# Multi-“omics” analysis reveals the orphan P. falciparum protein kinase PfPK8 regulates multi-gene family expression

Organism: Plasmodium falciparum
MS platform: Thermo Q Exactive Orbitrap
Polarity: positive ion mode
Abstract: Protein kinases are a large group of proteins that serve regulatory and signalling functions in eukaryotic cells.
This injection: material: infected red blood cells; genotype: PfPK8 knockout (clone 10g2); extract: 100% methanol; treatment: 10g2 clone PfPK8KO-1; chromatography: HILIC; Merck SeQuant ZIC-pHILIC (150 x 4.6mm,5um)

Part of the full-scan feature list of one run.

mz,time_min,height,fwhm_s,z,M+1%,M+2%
340.224,13.34,2.8e5,5,-,-,-
255.095,13.34,2.4e5,12,-,-,-
352.055,13.34,1.9e5,19,-,-,-
637.157,13.34,1.6e5,13,-,-,-
371.113,13.34,1.5e5,12,-,-,-
114.091,13.34,1.3e5,20,-,-,-
654.270,13.36,3.0e5,12,1,33,-
203.053,13.36,2.3e5,13,-,-,-
123.040,13.36,1.2e5,29,-,-,-
621.251,13.36,1.2e5,13,-,-,-
462.349,13.36,1.2e5,16,-,-,-
632.288,13.38,5.7e5,14,1,32,7
303.068,13.38,1.3e5,15,-,-,-
446.261,13.39,8.4e5,16,1,24,-
346.047,13.39,7.8e5,22,1,17,-
223.634,13.39,5.3e5,14,2,22,-
340.216,13.39,5.0e5,4,2,43,-
308.053,13.39,2.8e5,6,-,-,-
453.276,13.39,1.8e5,5,-,-,-
275.160,13.39,1.6e5,13,-,-,-
400.123,13.39,1.6e5,7,-,-,-
362.076,13.39,1.3e5,12,-,-,-
490.248,13.41,3.2e5,20,1,29,-
331.077,13.41,3.1e5,18,-,-,-
479.272,13.41,2.5e5,13,1,29,-
261.119,13.41,2.3e5,16,-,-,-
235.172,13.41,1.7e5,6,-,-,-
311.124,13.41,1.6e5,17,-,-,-
327.142,13.42,2.5e5,12,-,-,-
362.166,13.42,2.2e5,13,-,-,-
474.123,13.44,2.5e5,21,-,-,-
615.175,13.44,2.3e5,19,-,-,-
198.097,13.46,4.3e5,14,-,-,-
156.077,13.46,4.2e5,70,-,-,-
180.087,13.46,4.0e5,13,-,-,-
223.096,13.46,3.8e5,152,-,-,-
344.066,13.46,3.5e5,41,-,-,-
220.093,13.46,2.4e5,15,-,-,-
308.129,13.46,2.3e5,28,-,-,-
351.250,13.46,1.8e5,6,-,-,-
132.965,13.46,1.7e5,5,-,-,-
195.122,13.46,1.6e5,49,-,-,-
314.280,13.46,1.5e5,22,-,-,-
237.063,13.46,1.4e5,14,-,-,-
227.128,13.46,1.4e5,4,-,-,-
162.076,13.46,1.2e5,12,-,-,-
186.136,13.47,1.3e5,9,-,-,-
655.154,13.51,6.1e5,16,1,27,-
677.134,13.51,2.4e5,20,-,-,-
269.074,13.51,2.2e5,8,-,-,-
250.048,13.53,5.0e5,17,-,-,-
571.309,13.53,2.2e5,17,-,-,-
392.033,13.53,1.8e5,18,-,-,-
285.048,13.53,1.7e5,13,-,-,-
348.001,13.53,1.5e5,9,-,-,-
1002.213,13.53,1.2e5,8,-,-,-
348.116,13.54,5.6e5,9,-,-,-
348.035,13.54,4.4e5,14,-,-,-
247.128,13.54,3.7e5,14,-,-,-
220.081,13.54,2.7e5,11,-,-,-
412.304,13.54,1.4e5,15,-,-,-
98.984,13.54,1.3e5,7,-,-,-
426.048,13.56,4.1e5,17,-,-,-
368.145,13.56,1.3e5,6,-,-,-
175.108,13.56,1.2e5,6,-,-,-
559.158,13.57,9.8e5,13,1,27,6
146.980,13.57,4.0e5,66,-,-,-
1042.197,13.57,3.9e5,11,1,42,-
97.029,13.57,2.7e5,14,-,-,-
340.314,13.57,2.1e5,4,-,-,-
136.056,13.57,2.1e5,14,-,-,-
453.276,13.57,1.7e5,8,-,-,-
87.016,13.57,1.7e5,12,-,-,-
307.212,13.57,1.7e5,7,-,-,-
440.134,13.57,1.5e5,10,-,-,-
1064.174,13.57,1.5e5,9,-,-,-
717.115,13.59,4.9e5,13,1,30,-
732.191,13.59,4.2e5,11,1,31,-
386.026,13.59,4.0e5,17,-,-,-
134.027,13.59,3.0e5,13,-,-,-
274.188,13.59,2.6e5,13,-,-,-
316.150,13.59,2.1e5,41,-,-,-
409.138,13.59,1.2e5,12,-,-,-
596.217,13.61,5.8e5,14,1,24,8
481.246,13.62,1.8e5,12,-,-,-
385.181,13.64,2.6e5,16,-,-,-
575.180,13.64,1.2e5,8,-,-,-
303.166,13.65,4.9e5,10,-,-,-
407.110,13.65,4.3e5,16,-,-,-
413.177,13.65,2.0e5,12,-,-,-
385.171,13.65,1.9e5,6,-,-,-
212.069,13.65,1.6e5,6,-,-,-
101.071,13.65,1.5e5,23,-,-,-
340.797,13.65,1.2e5,11,-,-,-
299.085,13.67,6.6e5,12,1,28,-
315.059,13.67,4.7e5,12,1,18,-
342.166,13.67,2.3e5,33,-,-,-
247.104,13.67,2.1e5,14,-,-,-
259.093,13.67,2.0e5,12,-,-,-
424.156,13.67,1.9e5,11,-,-,-
277.730,13.67,1.7e5,11,-,-,-
258.181,13.67,1.6e5,18,-,-,-
393.289,13.67,1.2e5,8,-,-,-
212.112,13.69,1.0e6,18,1,9,-
384.150,13.69,9.2e5,13,-,-,-
406.131,13.69,4.9e5,13,1,13,-
340.215,13.69,4.9e5,11,-,-,-
166.050,13.69,4.7e5,30,-,-,-
193.068,13.69,4.1e5,12,-,-,-
167.034,13.69,3.1e5,20,-,-,-
235.022,13.69,3.0e5,12,-,-,-
234.134,13.69,2.9e5,71,-,-,-
212.073,13.69,2.8e5,11,-,-,-
401.176,13.69,2.7e5,8,-,-,-
130.966,13.69,2.4e5,22,-,-,-
522.278,13.69,2.3e5,11,-,-,-
422.106,13.69,2.1e5,12,-,-,-
479.199,13.69,2.1e5,13,-,-,-
112.050,13.69,2.0e5,9,-,-,-
215.618,13.69,2.0e5,4,-,-,-
115.075,13.69,1.7e5,7,-,-,-
222.097,13.69,1.7e5,8,-,-,-
204.087,13.69,1.5e5,4,-,-,-
290.081,13.69,1.4e5,6,-,-,-
143.070,13.69,1.4e5,7,-,-,-
186.136,13.69,1.3e5,12,-,-,-
380.166,13.69,1.3e5,7,-,-,-
196.133,13.69,1.2e5,9,-,-,-
230.248,13.69,1.2e5,4,-,-,-
179.055,13.70,6.8e5,11,1,5,-
100.112,13.70,2.5e5,44,-,-,-
593.245,13.70,2.3e5,11,-,-,-
146.165,13.70,2.0e5,67,-,-,-
133.086,13.70,1.7e5,8,-,-,-
246.134,13.70,1.6e5,9,-,-,-
534.202,13.70,1.5e5,11,2,57,-
269.194,13.70,1.2e5,12,-,-,-
230.066,13.72,2.5e5,14,-,-,-
197.066,13.72,2.1e5,10,-,-,-
133.050,13.72,2.0e5,11,-,-,-
495.102,13.72,1.3e5,14,-,-,-
219.047,13.74,9.1e5,12,1,8,-
248.076,13.74,1.7e5,10,-,-,-
155.043,13.74,1.4e5,11,-,-,-
457.269,13.74,1.2e5,10,-,-,-
163.075,13.75,1.5e5,19,-,-,-
356.755,13.75,1.3e5,14,-,-,-
290.171,13.77,3.9e5,14,1,17,-
148.071,13.77,2.0e5,10,-,-,-
215.095,13.77,1.5e5,12,-,-,-
458.235,13.77,1.3e5,7,-,-,-
205.068,13.79,3.9e5,10,-,-,-
566.218,13.79,2.9e5,13,1,28,-
544.236,13.79,2.7e5,15,-,-,-
268.164,13.79,2.3e5,11,-,-,-
547.210,13.79,2.3e5,10,-,-,-
335.064,13.79,2.0e5,12,-,-,-
340.191,13.79,1.7e5,11,-,-,-
148.040,13.79,1.6e5,13,-,-,-
271.032,13.79,1.5e5,7,-,-,-
358.233,13.79,1.4e5,6,-,-,-
478.251,13.79,1.4e5,8,-,-,-
364.135,13.79,1.3e5,12,-,-,-
297.108,13.79,1.2e5,11,-,-,-
133.061,13.80,7.3e5,14,-,-,-
170.042,13.80,3.2e5,12,-,-,-
553.265,13.80,2.4e5,12,-,-,-
309.129,13.82,5.6e5,21,1,15,-
255.059,13.82,2.3e5,8,-,-,-
190.071,13.83,4.6e5,12,1,8,-
148.073,13.83,3.1e5,13,-,-,-
340.204,13.83,3.1e5,5,-,-,-
380.130,13.83,2.1e5,7,-,-,-
340.804,13.83,1.9e5,17,-,-,-
212.068,13.83,1.6e5,5,-,-,-
129.055,13.83,1.5e5,14,-,-,-
470.261,13.83,1.3e5,13,-,-,-
285.069,13.85,6.5e5,10,-,-,-
301.043,13.85,4.1e5,9,-,-,-
508.261,13.85,3.1e5,8,1,41,-
253.085,13.85,2.4e5,12,1,18,-
147.065,13.85,2.1e5,19,-,-,-
187.126,13.85,1.6e5,19,-,-,-
88.076,13.85,1.3e5,18,-,-,-
547.149,13.85,1.3e5,5,-,-,-
183.086,13.86,9.2e5,16,-,-,-
304.114,13.86,4.8e5,11,-,-,-
200.113,13.86,2.4e5,9,-,-,-
395.141,13.86,2.0e5,6,-,-,-
366.151,13.86,1.9e5,5,-,-,-
526.875,13.86,1.5e5,5,-,-,-
131.053,13.86,1.4e5,9,-,-,-
686.098,13.88,8.8e5,11,1,31,-
361.207,13.88,3.8e5,14,-,-,-
204.098,13.88,1.5e5,10,-,-,-
90.055,13.88,1.5e5,15,-,-,-
150.065,13.88,1.3e5,15,-,-,-
909.290,13.88,1.2e5,6,-,-,-
410.140,13.90,1.1e6,8,1,15,-
249.108,13.90,3.8e5,23,-,-,-
